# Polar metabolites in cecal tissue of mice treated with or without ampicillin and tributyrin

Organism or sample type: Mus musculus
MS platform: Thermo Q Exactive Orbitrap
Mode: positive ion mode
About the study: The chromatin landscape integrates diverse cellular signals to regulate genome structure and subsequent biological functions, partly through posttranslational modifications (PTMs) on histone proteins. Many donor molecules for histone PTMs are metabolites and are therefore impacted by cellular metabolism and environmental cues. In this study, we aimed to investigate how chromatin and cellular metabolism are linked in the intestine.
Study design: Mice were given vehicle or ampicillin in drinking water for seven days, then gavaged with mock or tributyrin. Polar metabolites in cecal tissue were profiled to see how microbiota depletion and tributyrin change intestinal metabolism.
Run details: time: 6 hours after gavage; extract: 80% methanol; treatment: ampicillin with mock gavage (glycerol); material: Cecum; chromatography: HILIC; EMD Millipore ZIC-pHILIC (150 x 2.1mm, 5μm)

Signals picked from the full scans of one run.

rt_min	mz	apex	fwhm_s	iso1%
14.40	148.097	1.6e5	28	-
14.40	246.080	1.5e5	21	-
14.40	115.063	1.4e5	62	-
14.40	211.108	1.1e5	15	-
14.40	84.081	1.1e5	47	-
14.40	111.075	8.0e4	15	-
14.40	125.076	7.3e4	17	-
14.40	329.148	7.2e4	15	-
14.40	302.135	7.1e4	26	-
14.40	284.106	7.1e4	12	-
14.40	508.105	1.3e5	11	13
14.40	633.120	9.2e4	10	19
14.43	104.107	6.3e5	23	-
14.43	162.076	5.9e5	19	-
14.43	117.066	2.7e5	17	-
14.43	157.074	2.6e5	23	-
14.43	72.081	2.4e5	64	-
14.43	231.098	2.2e5	23	-
14.43	247.129	2.2e5	21	-
14.43	79.043	2.0e5	15	-
14.43	198.076	1.5e5	15	-
14.43	172.116	1.4e5	54	-
14.43	158.081	1.4e5	27	-
14.43	125.071	1.3e5	54	-
14.43	58.065	1.1e5	6	-
14.43	341.157	9.9e4	13	-
14.43	329.193	9.9e4	17	-
14.43	143.082	9.4e4	26	-
14.43	164.085	9.4e4	19	-
14.43	222.097	8.9e4	17	-
14.43	89.071	8.6e4	24	-
14.43	258.075	8.6e4	10	-
14.43	162.112	8.0e4	25	-
14.43	172.072	7.9e4	10	-
14.43	276.119	7.5e4	15	-
14.43	82.052	6.8e4	13	-
14.43	76.076	6.7e4	23	-
14.46	136.062	7.5e5	70	-
14.46	116.034	7.2e5	12	-
14.46	155.043	7.0e5	10	-
14.46	248.113	4.8e5	17	-
14.46	245.113	3.0e5	24	-
14.46	203.103	2.5e5	21	-
14.46	292.120	2.4e5	15	-
14.46	175.071	2.3e5	15	-
14.46	74.023	2.0e5	15	-
14.46	271.153	1.8e5	15	30
14.46	175.144	1.5e5	17	-
14.46	175.108	1.3e5	23	-
14.46	316.162	9.0e4	15	-
14.46	98.060	8.9e4	35	-
14.46	70.029	7.6e4	22	-
14.46	118.079	7.5e4	13	-
14.46	102.066	6.6e4	24	-
14.49	72.987	2.8e5	19	-
14.49	272.172	2.5e5	15	-
14.49	171.017	1.9e5	10	-
14.49	134.058	1.7e5	13	-
14.50	477.212	1.2e5	15	-
14.50	541.299	7.2e4	15	28
14.53	136.590	2.9e5	19	-
14.53	276.167	2.1e5	17	-
14.53	365.105	1.8e5	13	-
14.53	167.013	1.0e5	26	-
14.53	363.187	8.7e4	12	-
14.53	235.075	8.0e4	13	-
14.53	227.103	7.3e4	23	-
14.53	157.061	6.7e4	17	-
14.53	247.092	6.5e4	19	-
14.53	490.159	2.0e5	21	22
14.56	246.156	5.4e5	15	12
14.56	233.113	3.6e5	15	15
14.56	103.086	2.9e5	30	-
14.56	244.166	2.9e5	17	12
14.56	189.098	1.4e5	15	-
14.56	240.098	1.1e5	17	-
14.56	151.626	1.1e5	15	-
14.56	156.102	1.0e5	47	-
14.56	163.071	9.9e4	17	-
14.56	214.099	9.1e4	30	-
14.56	250.051	9.0e4	17	-
14.56	213.094	8.1e4	11	-
14.56	234.077	8.1e4	21	-
14.56	83.085	7.6e4	19	-
14.56	475.178	1.5e5	11	16
14.56	610.313	7.0e4	26	68
14.59	104.107	4.3e5	22	-
14.59	238.045	2.6e5	22	-
14.59	200.068	2.0e5	11	-
14.59	204.134	1.9e5	11	-
14.59	145.119	1.9e5	9	-
14.59	235.634	1.6e5	11	-
14.59	116.082	1.4e5	28	-
14.59	170.117	1.4e5	56	-
14.59	318.130	1.3e5	25	-
14.59	288.119	1.2e5	17	-
14.59	206.102	1.1e5	32	-
14.59	230.096	1.1e5	28	-
14.59	146.081	1.1e5	43	-
14.59	188.128	1.0e5	34	-
14.59	277.199	1.0e5	19	-
14.59	253.122	1.0e5	21	-
14.59	381.079	9.9e4	13	-
14.59	158.118	9.9e4	47	-
14.59	305.134	9.8e4	9	-
14.59	226.082	8.8e4	11	-
14.59	240.142	8.0e4	35	-
14.59	351.212	7.1e4	9	-
14.59	457.169	2.0e5	13	21
14.59	686.098	1.8e5	18	25
14.59	688.114	1.0e5	13	-
14.59	469.071	8.4e4	34	19
14.59	467.055	6.4e4	24	-
14.62	214.091	5.5e5	49	8
14.62	102.128	4.4e5	82	-
14.62	150.076	3.6e5	15	-
14.62	194.118	1.7e5	58	-
14.62	122.081	1.5e5	43	-
14.62	254.019	1.4e5	15	-
14.62	323.145	1.3e5	11	-
14.62	58.065	1.3e5	11	-
14.62	330.095	1.1e5	11	-
14.62	244.191	1.0e5	39	-
14.62	228.196	9.9e4	47	-
14.62	226.180	8.9e4	17	-
14.62	155.107	8.7e4	23	-
14.62	290.080	7.6e4	11	-
14.62	142.086	7.1e4	24	-
14.62	174.113	7.1e4	28	-
14.62	109.101	6.9e4	23	-
14.62	338.342	6.7e4	17	-
14.62	256.166	6.4e4	24	-
14.62	702.072	6.5e4	16	29
14.65	70.065	5.8e5	7	-
14.65	246.145	2.8e5	15	-
14.65	198.089	2.6e5	18	-
14.65	291.097	1.9e5	15	-
14.65	320.091	1.9e5	13	-
14.65	345.560	1.6e5	15	34
14.65	255.134	1.6e5	13	-
14.65	417.187	1.6e5	15	-
14.65	280.139	1.3e5	22	-
14.65	428.037	9.1e4	15	-
14.65	319.040	9.1e4	11	-
14.65	214.082	6.8e4	11	-
14.65	281.026	6.6e4	11	-
14.65	332.091	6.5e4	15	-
14.65	768.091	1.3e5	16	-
14.68	83.060	5.2e5	58	-
14.68	241.063	3.4e5	16	-
14.68	320.037	2.7e5	16	-
14.68	164.092	2.6e5	20	-
14.68	288.228	2.5e5	16	-
14.68	431.119	2.4e5	13	-
14.68	114.055	2.1e5	11	-
14.68	97.028	1.3e5	9	-
14.68	427.151	1.2e5	15	-
14.68	166.086	1.1e5	49	-
14.68	326.127	1.0e5	16	-
14.68	98.984	8.4e4	9	-
14.68	248.161	6.8e4	18	-
14.68	692.129	3.1e5	15	26
14.68	668.109	2.7e5	13	55
14.68	669.115	2.6e5	11	45
14.68	689.117	2.5e5	16	-
14.68	448.166	1.3e5	20	21
14.68	672.102	9.1e4	13	64
14.68	646.176	8.6e4	13	-
14.68	868.160	7.6e4	13	40
14.68	667.610	7.3e4	11	-
14.68	445.742	7.1e4	11	48
14.68	649.106	6.6e4	15	29
14.71	173.021	1.6e5	13	-
14.71	391.159	1.6e5	13	-
14.71	260.053	1.4e5	14	-
14.71	329.092	1.0e5	9	-
14.71	63.048	8.1e4	18	-
14.71	444.083	5.6e5	13	28
14.71	439.105	4.2e5	13	13
14.71	524.058	2.7e5	16	18
14.71	443.585	1.3e5	13	-
14.74	72.986	4.6e5	9	-
14.74	158.092	2.9e5	20	-
14.74	387.190	9.2e4	13	-
14.74	178.071	7.4e4	16	-
14.74	571.112	1.9e5	13	18
14.74	632.216	1.5e5	14	25
14.74	566.165	1.0e5	16	19
14.74	778.183	9.9e4	11	-
14.74	492.192	9.7e4	18	21
14.77	110.057	8.5e5	18	-
14.77	277.103	7.5e5	20	11
14.77	133.097	6.5e5	16	-
14.77	130.097	5.5e5	18	-
14.77	259.093	3.4e5	20	-
14.77	194.058	2.6e5	16	-
14.77	160.073	2.1e5	16	-
14.77	245.104	2.1e5	13	-
14.77	198.085	1.9e5	11	-
14.77	333.563	1.9e5	14	-
